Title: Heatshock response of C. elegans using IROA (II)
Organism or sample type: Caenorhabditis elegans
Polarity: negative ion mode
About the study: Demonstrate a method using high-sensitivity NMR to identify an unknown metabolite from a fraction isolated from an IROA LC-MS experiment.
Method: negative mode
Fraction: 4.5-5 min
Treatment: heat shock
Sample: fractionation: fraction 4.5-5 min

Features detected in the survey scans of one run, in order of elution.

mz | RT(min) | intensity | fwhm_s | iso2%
308.8629 | 1.57 | 3.3e4 | 17 | -
161.8935 | 1.57 | 2.8e4 | 16 | -
123.9016 | 1.57 | 2.3e4 | 12 | -
258.9148 | 1.59 | 6.6e5 | 33 | -
320.8851 | 1.59 | 4.2e5 | 25 | -
326.9022 | 1.59 | 3.8e5 | 19 | -
378.9171 | 1.59 | 3.7e5 | 19 | -
188.9325 | 1.59 | 2.6e5 | 35 | -
119.0440 | 1.59 | 1.5e5 | 5 | -
118.0410 | 1.59 | 1.4e5 | 6 | -
123.0575 | 1.59 | 1.4e5 | 5 | -
384.9341 | 1.59 | 1.1e5 | 19 | -
440.8873 | 1.59 | 1.0e5 | 19 | -
456.8597 | 1.59 | 8.9e4 | 19 | -
124.0608 | 1.59 | 8.8e4 | 6 | -
225.8966 | 1.59 | 8.7e4 | 23 | -
198.9220 | 1.59 | 8.1e4 | 23 | -
288.9355 | 1.59 | 7.8e4 | 19 | -
291.8826 | 1.59 | 7.6e4 | 18 | -
371.8997 | 1.59 | 7.6e4 | 24 | -
238.9309 | 1.59 | 6.6e4 | 20 | -
275.9175 | 1.59 | 6.3e4 | 31 | -
147.9386 | 1.59 | 6.2e4 | 33 | -
430.8603 | 1.59 | 6.0e4 | 20 | -
336.8576 | 1.59 | 5.6e4 | 32 | -
436.8769 | 1.59 | 4.7e4 | 6 | -
137.9417 | 1.59 | 4.5e4 | 32 | -
508.8741 | 1.59 | 4.2e4 | 16 | -
156.9292 | 1.59 | 4.1e4 | 24 | -
462.8769 | 1.59 | 4.0e4 | 16 | -
294.8840 | 1.59 | 3.5e4 | 17 | -
158.9280 | 1.59 | 3.4e4 | 30 | -
427.8572 | 1.59 | 3.1e4 | 14 | -
259.9326 | 1.59 | 3.0e4 | 16 | -
197.8891 | 1.59 | 3.0e4 | 13 | -
140.0476 | 1.59 | 2.9e4 | 12 | -
362.7129 | 1.59 | 2.7e4 | 13 | -
360.7135 | 1.59 | 2.7e4 | 14 | -
112.0153 | 1.59 | 2.7e4 | 47 | -
139.0033 | 1.59 | 2.4e4 | 13 | -
212.9985 | 1.59 | 2.4e4 | 13 | -
350.9225 | 1.59 | 2.4e4 | 11 | -
434.8703 | 1.59 | 2.3e4 | 14 | -
184.9153 | 1.59 | 2.1e4 | 13 | -
182.8960 | 1.61 | 2.0e5 | 18 | -
128.8777 | 1.61 | 1.4e5 | 17 | -
307.8549 | 1.61 | 8.9e4 | 24 | -
174.9491 | 1.61 | 7.9e4 | 16 | -
246.9354 | 1.61 | 6.2e4 | 36 | -
192.9320 | 1.61 | 5.1e4 | 17 | -
407.8709 | 1.61 | 4.0e4 | 17 | -
138.8706 | 1.61 | 3.4e4 | 12 | -
302.8945 | 1.61 | 3.2e4 | 16 | -
426.0207 | 1.63 | 4.7e4 | 26 | -
127.0033 | 1.63 | 4.2e4 | 12 | -
217.0821 | 1.65 | 1.5e5 | 5 | -
177.0915 | 1.65 | 5.6e4 | 35 | -
106.9439 | 1.65 | 2.8e4 | 25 | -
144.0472 | 1.65 | 2.8e4 | 9 | -
178.9198 | 1.67 | 4.8e5 | 6 | -
398.9820 | 1.67 | 3.7e5 | 5 | -
266.0177 | 1.67 | 3.2e5 | 5 | -
443.0081 | 1.67 | 3.2e5 | 5 | -
135.0267 | 1.67 | 2.7e5 | 5 | -
299.9540 | 1.67 | 2.5e5 | 5 | -
203.0042 | 1.67 | 2.5e5 | 7 | -
203.0134 | 1.67 | 2.4e5 | 5 | -
115.0206 | 1.67 | 2.2e5 | 7 | -
208.9528 | 1.67 | 1.9e5 | 7 | -
150.9988 | 1.67 | 1.8e5 | 6 | -
190.0514 | 1.67 | 1.8e5 | 3 | -
392.9654 | 1.67 | 1.7e5 | 5 | -
404.9989 | 1.67 | 1.6e5 | 5 | -
368.9493 | 1.67 | 1.5e5 | 5 | -
135.0296 | 1.67 | 1.5e5 | 6 | -
302.9411 | 1.67 | 1.4e5 | 8 | -
367.9413 | 1.67 | 1.3e5 | 5 | -
276.9696 | 1.67 | 1.2e5 | 5 | -
173.0005 | 1.67 | 1.1e5 | 5 | -
222.9744 | 1.67 | 1.1e5 | 7 | -
270.9529 | 1.67 | 9.4e4 | 5 | -
229.9517 | 1.67 | 9.3e4 | 6 | -
258.9956 | 1.67 | 7.2e4 | 5 | -
172.9760 | 1.67 | 7.1e4 | 5 | -
114.0242 | 1.67 | 6.1e4 | 5 | -
190.9094 | 1.67 | 5.6e4 | 5 | -
182.0038 | 1.67 | 5.5e4 | 5 | -
276.9396 | 1.67 | 5.2e4 | 7 | -
190.9185 | 1.67 | 4.8e4 | 22 | -
228.9413 | 1.67 | 4.4e4 | 16 | -
216.8933 | 1.67 | 4.1e4 | 5 | -
112.0041 | 1.67 | 4.1e4 | 93 | -
233.9460 | 1.69 | 6.8e5 | 7 | -
313.0507 | 1.69 | 5.7e5 | 5 | -
337.0118 | 1.69 | 5.5e5 | 5 | -
160.0214 | 1.69 | 5.4e5 | 7 | -
208.9825 | 1.69 | 4.6e5 | 6 | -
278.9799 | 1.69 | 4.5e5 | 5 | -
300.9620 | 1.69 | 4.5e5 | 5 | -
186.0450 | 1.69 | 4.3e5 | 5 | -
186.9223 | 1.69 | 3.1e5 | 6 | -
381.0380 | 1.69 | 2.9e5 | 5 | -
242.9782 | 1.69 | 2.5e5 | 5 | -
144.9589 | 1.69 | 2.3e5 | 7 | -
247.0301 | 1.69 | 2.3e5 | 5 | -
343.9800 | 1.69 | 2.0e5 | 5 | -
346.9672 | 1.69 | 1.9e5 | 5 | -
221.9916 | 1.69 | 1.8e5 | 7 | -
272.0345 | 1.69 | 1.8e5 | 5 | -
196.9565 | 1.69 | 1.6e5 | 7 | -
234.9764 | 1.69 | 1.3e5 | 5 | -
180.9169 | 1.69 | 1.3e5 | 6 | -
208.9731 | 1.69 | 1.3e5 | 5 | -
334.0049 | 1.69 | 1.2e5 | 5 | -
238.9178 | 1.69 | 1.2e5 | 5 | -
312.9888 | 1.69 | 1.1e5 | 5 | -
510.9950 | 1.69 | 1.1e5 | 5 | -
466.9693 | 1.69 | 1.1e5 | 5 | -
361.9243 | 1.69 | 9.9e4 | 5 | -
189.9564 | 1.69 | 8.6e4 | 6 | -
460.9524 | 1.69 | 8.1e4 | 5 | -
214.9699 | 1.69 | 7.1e4 | 5 | -
204.9926 | 1.69 | 7.0e4 | 6 | -
223.9174 | 1.69 | 7.0e4 | 7 | -
214.8964 | 1.69 | 7.0e4 | 5 | -
134.0303 | 1.69 | 7.0e4 | 5 | -
228.9759 | 1.69 | 6.9e4 | 5 | -
207.9468 | 1.69 | 6.8e4 | 6 | -
244.9573 | 1.69 | 6.2e4 | 5 | -
290.9333 | 1.69 | 5.0e4 | 7 | -
430.9189 | 1.69 | 4.9e4 | 5 | -
149.9926 | 1.69 | 4.4e4 | 5 | -
155.0709 | 1.69 | 3.7e4 | 137 | -
256.9358 | 1.70 | 4.2e5 | 9 | -
292.9857 | 1.70 | 4.0e5 | 8 | -
348.9389 | 1.70 | 1.5e5 | 8 | -
360.9730 | 1.70 | 1.3e5 | 8 | -
318.9058 | 1.70 | 1.2e5 | 7 | -
301.9331 | 1.70 | 1.0e5 | 8 | -
270.9911 | 1.70 | 8.5e4 | 7 | -
386.8933 | 1.70 | 7.7e4 | 7 | -
210.9497 | 1.70 | 5.8e4 | 6 | -
199.0970 | 1.70 | 4.9e4 | 182 | -
428.9599 | 1.70 | 4.4e4 | 6 | -
103.0040 | 1.70 | 2.8e4 | 13 | -
354.9559 | 1.72 | 3.6e5 | 8 | -
324.9231 | 1.72 | 2.1e5 | 8 | -
422.9433 | 1.72 | 1.6e5 | 5 | -
416.9264 | 1.72 | 1.1e5 | 6 | -
254.9406 | 1.72 | 4.9e4 | 51 | -
392.9104 | 1.72 | 4.8e4 | 12 | -
363.9039 | 1.72 | 4.3e4 | 7 | -
162.0191 | 1.74 | 2.6e4 | 21 | -
124.9832 | 1.76 | 1.0e5 | 75 | -
174.9776 | 1.76 | 9.9e4 | 4 | -
112.9722 | 1.76 | 9.8e4 | 7 | -
174.9329 | 1.76 | 9.5e4 | 14 | -
174.9618 | 1.76 | 9.0e4 | 77 | -
91.0129 | 1.76 | 8.9e4 | 6 | -
174.9464 | 1.76 | 8.6e4 | 11 | -
193.1283 | 1.76 | 8.5e4 | 5 | -
98.9073 | 1.76 | 6.8e4 | 8 | -
91.0117 | 1.76 | 6.5e4 | 6 | -
154.9956 | 1.76 | 3.7e4 | 71 | -
190.9488 | 1.76 | 3.7e4 | 11 | -
163.0395 | 1.76 | 3.1e4 | 90 | -
257.1022 | 1.76 | 3.0e4 | 11 | -
436.0543 | 1.76 | 2.8e4 | 13 | -
196.8842 | 1.76 | 2.5e4 | 9 | -
231.8939 | 1.76 | 2.3e4 | 24 | -
187.1082 | 1.78 | 3.7e5 | 6 | -
195.1350 | 1.78 | 2.6e5 | 5 | -
165.0776 | 1.78 | 1.8e5 | 6 | -
188.1115 | 1.78 | 1.6e5 | 5 | -
194.1315 | 1.78 | 1.4e5 | 5 | -
166.0839 | 1.78 | 7.8e4 | 7 | -
144.9036 | 1.78 | 6.4e4 | 11 | -
162.8929 | 1.78 | 6.1e4 | 76 | -
208.9162 | 1.78 | 5.3e4 | 48 | -
263.1220 | 1.78 | 5.2e4 | 5 | -
108.9886 | 1.78 | 4.6e4 | 114 | -
182.8582 | 1.78 | 3.8e4 | 5 | -
137.9417 | 1.78 | 3.8e4 | 72 | -
275.9050 | 1.78 | 2.2e4 | 44 | -
111.0200 | 1.80 | 3.3e5 | 6 | 6
115.0332 | 1.80 | 1.5e5 | 5 | -
187.0719 | 1.80 | 9.7e4 | 5 | -
150.9824 | 1.80 | 5.5e4 | 75 | -
173.9365 | 1.80 | 4.3e4 | 114 | -
159.8933 | 1.80 | 4.0e4 | 72 | -
160.8921 | 1.80 | 3.9e4 | 71 | -
107.9318 | 1.80 | 3.8e4 | 107 | -
82.9720 | 1.80 | 3.7e4 | 156 | -
228.9627 | 1.80 | 2.7e4 | 13 | -
104.9540 | 1.82 | 2.0e5 | 75 | -
179.9357 | 1.82 | 1.5e5 | 115 | -
144.9914 | 1.82 | 8.1e4 | 7 | -
294.9520 | 1.82 | 6.2e4 | 72 | -
236.9617 | 1.82 | 5.2e4 | 5 | -
105.9360 | 1.82 | 4.9e4 | 118 | -
161.8935 | 1.82 | 3.2e4 | 118 | -
370.8825 | 1.82 | 2.8e4 | 44 | -
84.0092 | 1.82 | 2.7e4 | 7 | -
140.9857 | 1.82 | 2.6e4 | 11 | -
139.0636 | 1.84 | 6.6e5 | 5 | -
164.9564 | 1.84 | 4.4e5 | 75 | -
135.0502 | 1.84 | 2.7e5 | 5 | -
138.0602 | 1.84 | 2.0e5 | 5 | -
226.9651 | 1.84 | 2.0e5 | 75 | -
166.9238 | 1.84 | 1.8e5 | 75 | -
112.9816 | 1.84 | 1.0e5 | 12 | -
174.9478 | 1.84 | 9.4e4 | 15 | -
231.9448 | 1.84 | 8.4e4 | 5 | -
244.9468 | 1.84 | 5.5e4 | 73 | -
136.0535 | 1.84 | 5.1e4 | 5 | -
316.8956 | 1.84 | 5.0e4 | 71 | -
200.9326 | 1.84 | 3.8e4 | 70 | -
318.8897 | 1.84 | 3.4e4 | 69 | -
186.9387 | 1.84 | 3.4e4 | 14 | -
140.0349 | 1.84 | 2.2e4 | 15 | -
150.0416 | 1.86 | 5.4e5 | 5 | -
155.0584 | 1.86 | 5.3e5 | 5 | -
198.9357 | 1.86 | 5.0e5 | 112 | -
172.9365 | 1.86 | 4.6e5 | 106 | -
178.9772 | 1.86 | 2.4e5 | 75 | -
154.0551 | 1.86 | 1.5e5 | 5 | -
151.0450 | 1.86 | 1.4e5 | 5 | -
218.0287 | 1.86 | 9.5e4 | 5 | -
176.0470 | 1.86 | 8.0e4 | 5 | -
239.9022 | 1.86 | 7.7e4 | 75 | -
91.0010 | 1.86 | 6.8e4 | 27 | -
146.0454 | 1.86 | 6.7e4 | 6 | -
220.9651 | 1.86 | 5.6e4 | 77 | -
189.9309 | 1.86 | 4.6e4 | 70 | -
208.9343 | 1.86 | 3.5e4 | 69 | -
327.9050 | 1.86 | 3.4e4 | 46 | -
127.0761 | 1.86 | 3.3e4 | 104 | -
314.9229 | 1.86 | 2.6e4 | 68 | -
167.0652 | 1.86 | 2.2e4 | 14 | -
309.1698 | 1.86 | 2.2e4 | 16 | -
175.0435 | 1.88 | 1.8e5 | 5 | -
148.0433 | 1.88 | 8.7e4 | 5 | -
242.0275 | 1.88 | 7.1e4 | 5 | -
275.9175 | 1.88 | 6.5e4 | 115 | -
128.9592 | 1.88 | 3.6e4 | 73 | -
322.9126 | 1.88 | 3.2e4 | 45 | -
141.0553 | 1.88 | 2.6e4 | 16 | -
158.8926 | 1.88 | 2.6e4 | 14 | -
576.8617 | 1.88 | 2.1e4 | 11 | -
112.9400 | 1.88 | 2.0e4 | 13 | -
190.0116 | 1.90 | 5.4e5 | 5 | -
123.0278 | 1.90 | 4.7e5 | 6 | -
127.0413 | 1.90 | 4.6e5 | 5 | -
196.0316 | 1.90 | 3.9e5 | 5 | -
191.0150 | 1.90 | 1.6e5 | 5 | -
195.0282 | 1.90 | 1.4e5 | 5 | -
251.9818 | 1.90 | 1.4e5 | 4 | -
126.0378 | 1.90 | 1.2e5 | 4 | -
390.0808 | 1.90 | 5.9e4 | 5 | -
254.9161 | 1.90 | 2.5e4 | 13 | -
99.0456 | 1.92 | 2.4e4 | 14 | -
254.9256 | 1.94 | 7.4e4 | 50 | -
171.9406 | 1.94 | 6.1e4 | 98 | -
332.8680 | 1.94 | 2.7e4 | 12 | -
160.9397 | 1.94 | 2.6e4 | 9 | -
164.9267 | 1.96 | 5.5e5 | 75 | -
300.9012 | 1.96 | 9.7e4 | 73 | -
238.9309 | 1.96 | 8.6e4 | 72 | -
165.9364 | 1.96 | 4.2e4 | 72 | -
266.9228 | 1.96 | 3.6e4 | 69 | -
427.8569 | 1.96 | 3.5e4 | 69 | -
352.9182 | 1.96 | 3.1e4 | 44 | -
227.9660 | 1.96 | 2.8e4 | 43 | -
144.0475 | 1.96 | 2.8e4 | 45 | -
222.9188 | 1.96 | 2.2e4 | 9 | -
242.9554 | 1.96 | 2.2e4 | 47 | -
85.0296 | 1.96 | 2.2e4 | 20 | -
284.9309 | 1.96 | 2.0e4 | 14 | -
136.9093 | 1.98 | 4.1e5 | 73 | -
115.0035 | 1.98 | 2.7e5 | 6 | -
215.1142 | 1.98 | 1.1e5 | 5 | -
170.8327 | 1.98 | 1.0e5 | 19 | -
164.9470 | 1.98 | 7.9e4 | 78 | -
111.0088 | 1.98 | 3.8e4 | 86 | -
154.9461 | 1.98 | 3.0e4 | 50 | -
378.8438 | 1.98 | 2.6e4 | 23 | -
140.0476 | 1.98 | 2.4e4 | 36 | -
142.9462 | 1.98 | 2.2e4 | 16 | -
159.9815 | 1.98 | 2.1e4 | 16 | -
237.9297 | 1.98 | 2.0e4 | 14 | -
174.9482 | 2.00 | 9.8e4 | 25 | -
298.1719 | 2.00 | 4.0e4 | 5 | -
201.0374 | 2.00 | 3.8e4 | 7 | -
192.8894 | 2.00 | 2.9e4 | 25 | -
362.9397 | 2.00 | 2.5e4 | 13 | -
141.0302 | 2.00 | 2.1e4 | 8 | -
150.0394 | 2.02 | 6.8e5 | 5 | -
129.0190 | 2.02 | 4.7e5 | 8 | -
215.0166 | 2.02 | 4.4e5 | 6 | -
149.0361 | 2.02 | 3.6e5 | 4 | -
236.9984 | 2.02 | 3.0e5 | 6 | -
230.9814 | 2.02 | 2.8e5 | 6 | -
220.0333 | 2.02 | 2.4e5 | 5 | -
169.0113 | 2.02 | 2.4e5 | 6 | -
242.0152 | 2.02 | 1.8e5 | 6 | -
298.9688 | 2.02 | 1.5e5 | 6 | -
235.9982 | 2.02 | 1.4e5 | 6 | -
133.0502 | 2.02 | 1.4e5 | 11 | -
219.0299 | 2.02 | 1.4e5 | 6 | -
241.0119 | 2.02 | 1.3e5 | 5 | -
130.0223 | 2.02 | 1.3e5 | 7 | -
174.0280 | 2.02 | 1.2e5 | 5 | -
112.9997 | 2.02 | 1.2e5 | 6 | -
133.0324 | 2.02 | 1.2e5 | 8 | -
180.8615 | 2.02 | 1.2e5 | 19 | -
238.0018 | 2.02 | 1.1e5 | 5 | -
246.9540 | 2.02 | 1.1e5 | 4 | -
234.9949 | 2.02 | 8.6e4 | 6 | -
173.0246 | 2.02 | 8.3e4 | 6 | -
304.9856 | 2.02 | 8.3e4 | 6 | -
287.1351 | 2.02 | 8.0e4 | 5 | -
170.0147 | 2.02 | 6.9e4 | 4 | -
240.0086 | 2.02 | 6.5e4 | 5 | -
132.0290 | 2.02 | 6.1e4 | 8 | -
154.0505 | 2.02 | 3.8e4 | 5 | -
250.9631 | 2.02 | 3.2e4 | 18 | -
131.0275 | 2.02 | 3.1e4 | 43 | -
140.8676 | 2.02 | 3.0e4 | 13 | -
138.8707 | 2.02 | 2.9e4 | 30 | -
202.9603 | 2.02 | 2.8e4 | 41 | -
226.9033 | 2.02 | 2.8e4 | 71 | -
184.8570 | 2.02 | 2.7e4 | 15 | -
134.0357 | 2.04 | 1.9e5 | 8 | -
178.8644 | 2.04 | 9.4e4 | 18 | -
182.8597 | 2.04 | 3.9e4 | 11 | -
105.0379 | 2.04 | 3.7e4 | 32 | -
138.0670 | 2.04 | 2.7e4 | 5 | -
140.9857 | 2.04 | 2.7e4 | 32 | -
384.8831 | 2.04 | 2.4e4 | 13 | -
95.0254 | 2.04 | 2.1e4 | 17 | -
395.8922 | 2.04 | 2.0e4 | 15 | -
183.9993 | 2.06 | 5.0e4 | 5 | -
190.8900 | 2.06 | 3.6e4 | 51 | -
158.0818 | 2.06 | 3.4e4 | 50 | -
134.9141 | 2.06 | 2.9e4 | 46 | -
100.9803 | 2.06 | 2.4e4 | 23 | -
181.0265 | 2.08 | 1.9e5 | 6 | -
439.8870 | 2.08 | 2.2e4 | 16 | -
240.9100 | 2.08 | 2.1e4 | 9 | -
284.9309 | 2.08 | 2.0e4 | 19 | -
112.9817 | 2.10 | 1.2e5 | 25 | -
148.9492 | 2.10 | 3.8e4 | 71 | -
136.9832 | 2.10 | 2.9e4 | 70 | -
102.0300 | 2.10 | 2.5e4 | 8 | -
196.9616 | 2.10 | 2.1e4 | 5 | -
378.9170 | 2.12 | 4.3e5 | 73 | -
232.9139 | 2.12 | 1.5e5 | 73 | -
307.8549 | 2.12 | 1.0e5 | 75 | -
226.8005 | 2.12 | 9.5e4 | 71 | -
175.0434 | 2.12 | 8.7e4 | 5 | -
508.8741 | 2.12 | 6.6e4 | 34 | -
430.8602 | 2.12 | 6.2e4 | 71 | -
163.9409 | 2.12 | 5.8e4 | 118 | -
375.8421 | 2.12 | 5.0e4 | 71 | -
259.9183 | 2.12 | 4.0e4 | 71 | -
550.8623 | 2.12 | 3.8e4 | 70 | -
334.9099 | 2.12 | 3.6e4 | 70 | -
492.8311 | 2.12 | 3.1e4 | 6 | -
350.9227 | 2.12 | 3.0e4 | 66 | -
213.1124 | 2.12 | 2.8e4 | 45 | -
343.9049 | 2.12 | 2.7e4 | 39 | -
112.0153 | 2.12 | 2.6e4 | 49 | -
472.8318 | 2.12 | 2.6e4 | 27 | -
232.9318 | 2.12 | 2.1e4 | 9 | -
174.0402 | 2.14 | 2.0e5 | 6 | -
243.9459 | 2.14 | 1.4e5 | 73 | -
440.8873 | 2.14 | 1.1e5 | 73 | -
180.0603 | 2.14 | 9.6e4 | 6 | -
194.9659 | 2.14 | 6.8e4 | 114 | -
179.0571 | 2.14 | 6.4e4 | 5 | -
248.8862 | 2.14 | 5.7e4 | 72 | -
145.9413 | 2.14 | 3.8e4 | 115 | -
97.0123 | 2.14 | 3.3e4 | 71 | -
186.0765 | 2.14 | 2.6e4 | 25 | -
426.0208 | 2.14 | 2.2e4 | 13 | -
502.8576 | 2.14 | 2.1e4 | 11 | -
158.8926 | 2.14 | 2.0e4 | 7 | -
291.8826 | 2.16 | 7.8e4 | 114 | -
373.9037 | 2.16 | 2.4e4 | 37 | -
227.1281 | 2.16 | 2.0e4 | 33 | -
348.0615 | 2.18 | 5.4e5 | 5 | -
414.0418 | 2.18 | 4.7e5 | 6 | -
354.0815 | 2.18 | 3.5e5 | 5 | -
424.0755 | 2.18 | 2.9e5 | 6 | -
415.0454 | 2.18 | 2.8e5 | 5 | -
129.9754 | 2.18 | 2.7e5 | 73 | -
349.0649 | 2.18 | 2.2e5 | 6 | -
423.0722 | 2.18 | 1.9e5 | 5 | -
353.0782 | 2.18 | 1.9e5 | 5 | -
351.0716 | 2.18 | 1.3e5 | 5 | -
